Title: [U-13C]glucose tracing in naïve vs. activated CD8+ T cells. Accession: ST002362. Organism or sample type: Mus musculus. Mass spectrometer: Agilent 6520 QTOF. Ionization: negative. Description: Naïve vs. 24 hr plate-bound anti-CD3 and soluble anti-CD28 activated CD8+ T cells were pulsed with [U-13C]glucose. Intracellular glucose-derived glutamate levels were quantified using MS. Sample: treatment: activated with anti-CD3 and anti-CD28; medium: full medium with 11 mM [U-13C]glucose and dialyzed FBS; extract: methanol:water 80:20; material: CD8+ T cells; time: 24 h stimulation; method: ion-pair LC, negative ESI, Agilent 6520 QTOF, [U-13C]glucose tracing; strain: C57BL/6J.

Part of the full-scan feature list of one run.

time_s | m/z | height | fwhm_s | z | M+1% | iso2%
6 | 343.009 | 1.4e3 | 5 | - | - | -
6 | 337.008 | 1.2e3 | 2 | - | - | -
6 | 289.007 | 1.4e3 | 6 | - | - | -
6 | 218.993 | 1.3e3 | 9 | - | - | -
7 | 265.000 | 1.2e3 | 2 | - | - | -
7 | 405.021 | 1.3e3 | 2 | - | - | -
7 | 321.005 | 1.2e3 | 1 | - | - | -
8 | 268.998 | 1.4e3 | 4 | - | - | -
9 | 145.038 | 1.3e3 | 2 | - | - | -
9 | 309.006 | 1.7e3 | 4 | - | - | -
10 | 321.012 | 1.2e3 | 2 | - | - | -
11 | 437.017 | 1.3e3 | 5 | - | - | -
11 | 301.008 | 1.2e3 | 7 | - | - | -
11 | 351.009 | 1.4e3 | 6 | - | - | -
12 | 393.009 | 1.4e3 | 10 | - | - | -
13 | 264.997 | 1.5e3 | 14 | - | - | -
13 | 305.015 | 1.3e3 | 2 | - | - | -
13 | 291.007 | 1.8e3 | 3 | - | - | -
13 | 437.019 | 1.2e3 | 2 | - | - | -
14 | 226.989 | 3.1e3 | 5 | - | - | -
14 | 144.996 | 2.7e3 | 2 | - | - | -
14 | 180.990 | 1.4e3 | 8 | - | - | -
14 | 395.008 | 1.3e3 | 6 | - | - | -
14 | 223.014 | 1.2e3 | 3 | - | - | -
14 | 325.005 | 1.4e3 | 4 | - | - | -
14 | 247.003 | 1.2e3 | 3 | - | - | -
14 | 335.007 | 1.2e3 | 8 | - | - | -
14 | 345.005 | 1.2e3 | 10 | - | - | -
15 | 351.005 | 1.2e3 | 5 | - | - | -
15 | 209.005 | 1.8e3 | 48 | - | - | -
15 | 281.002 | 1.2e3 | 3 | - | - | -
15 | 180.988 | 1.6e3 | 10 | - | - | -
16 | 437.016 | 1.4e3 | 15 | - | - | -
16 | 339.005 | 1.2e3 | 1 | - | - | -
16 | 369.013 | 1.2e3 | 5 | - | - | -
16 | 230.996 | 1.2e3 | 3 | - | - | -
16 | 359.002 | 1.4e3 | 6 | - | - | -
17 | 305.010 | 1.3e3 | 4 | - | - | -
17 | 327.002 | 1.3e3 | 11 | - | - | -
17 | 289.009 | 1.4e3 | 25 | - | - | -
18 | 244.995 | 2.1e3 | 19 | - | - | -
18 | 187.046 | 1.5e3 | 9 | - | - | -
18 | 273.014 | 1.5e3 | 14 | - | - | -
18 | 325.007 | 1.5e3 | 32 | - | - | -
18 | 419.017 | 1.3e3 | 12 | - | - | -
18 | 421.013 | 1.2e3 | 4 | - | - | -
18 | 170.945 | 1.8e3 | 24 | - | - | -
18 | 391.007 | 1.4e3 | 31 | - | - | -
19 | 359.006 | 1.4e3 | 15 | - | - | -
19 | 375.007 | 1.3e3 | 5 | - | - | -
19 | 333.006 | 1.2e3 | 4 | - | - | -
19 | 351.011 | 1.3e3 | 8 | - | - | -
19 | 331.003 | 1.2e3 | 26 | - | - | -
20 | 423.011 | 1.4e3 | 24 | - | - | -
20 | 387.014 | 1.2e3 | 4 | - | - | -
20 | 287.006 | 1.2e3 | 8 | - | - | -
21 | 355.013 | 1.7e3 | 23 | - | - | -
21 | 305.013 | 1.3e3 | 7 | - | - | -
21 | 323.011 | 1.8e3 | 37 | - | - | -
21 | 301.010 | 1.2e3 | 2 | - | - | -
22 | 253.001 | 1.2e3 | 7 | - | - | -
22 | 383.013 | 1.2e3 | 3 | - | - | -
22 | 257.000 | 1.2e3 | 15 | - | - | -
22 | 244.995 | 2.2e3 | 21 | - | - | -
22 | 291.009 | 1.8e3 | 17 | - | - | -
22 | 295.000 | 1.5e3 | 2 | - | - | -
22 | 319.007 | 1.4e3 | 8 | - | - | -
22 | 455.014 | 1.4e3 | 19 | - | - | -
22 | 321.013 | 1.2e3 | 3 | - | - | -
22 | 241.008 | 1.7e3 | 8 | - | - | -
22 | 351.006 | 1.2e3 | 4 | - | - | -
23 | 276.997 | 1.8e3 | 6 | - | - | -
23 | 381.010 | 1.2e3 | 5 | - | - | -
23 | 339.008 | 1.6e3 | 14 | - | - | -
23 | 280.998 | 1.3e3 | 2 | - | - | -
23 | 301.008 | 1.3e3 | 6 | - | - | -
24 | 187.049 | 1.3e3 | 2 | - | - | -
24 | 273.017 | 1.2e3 | 2 | - | - | -
24 | 259.004 | 2.2e3 | 47 | - | - | -
24 | 180.987 | 1.6e3 | 4 | - | - | -
24 | 327.007 | 1.2e3 | 2 | - | - | -
24 | 401.015 | 1.2e3 | 10 | - | - | -
24 | 333.010 | 1.2e3 | 8 | - | - | -
25 | 269.001 | 1.4e3 | 15 | - | - | -
25 | 357.008 | 1.4e3 | 7 | - | - | -
25 | 187.047 | 1.7e3 | 7 | - | - | -
25 | 387.015 | 1.2e3 | 6 | - | - | -
25 | 395.008 | 1.2e3 | 3 | - | - | -
26 | 487.019 | 1.3e3 | 21 | - | - | -
26 | 305.007 | 1.3e3 | 3 | - | - | -
26 | 375.006 | 1.4e3 | 7 | - | - | -
27 | 309.003 | 1.9e3 | 22 | - | - | -
27 | 273.012 | 1.3e3 | 3 | - | - | -
27 | 393.006 | 1.3e3 | 3 | - | - | -
28 | 419.013 | 1.2e3 | 4 | - | - | -
28 | 421.013 | 1.3e3 | 3 | - | - | -
28 | 375.010 | 1.4e3 | 2 | - | - | -
28 | 385.006 | 1.2e3 | 14 | - | - | -
28 | 387.020 | 1.2e3 | 2 | - | - | -
29 | 269.000 | 1.5e3 | 5 | - | - | -
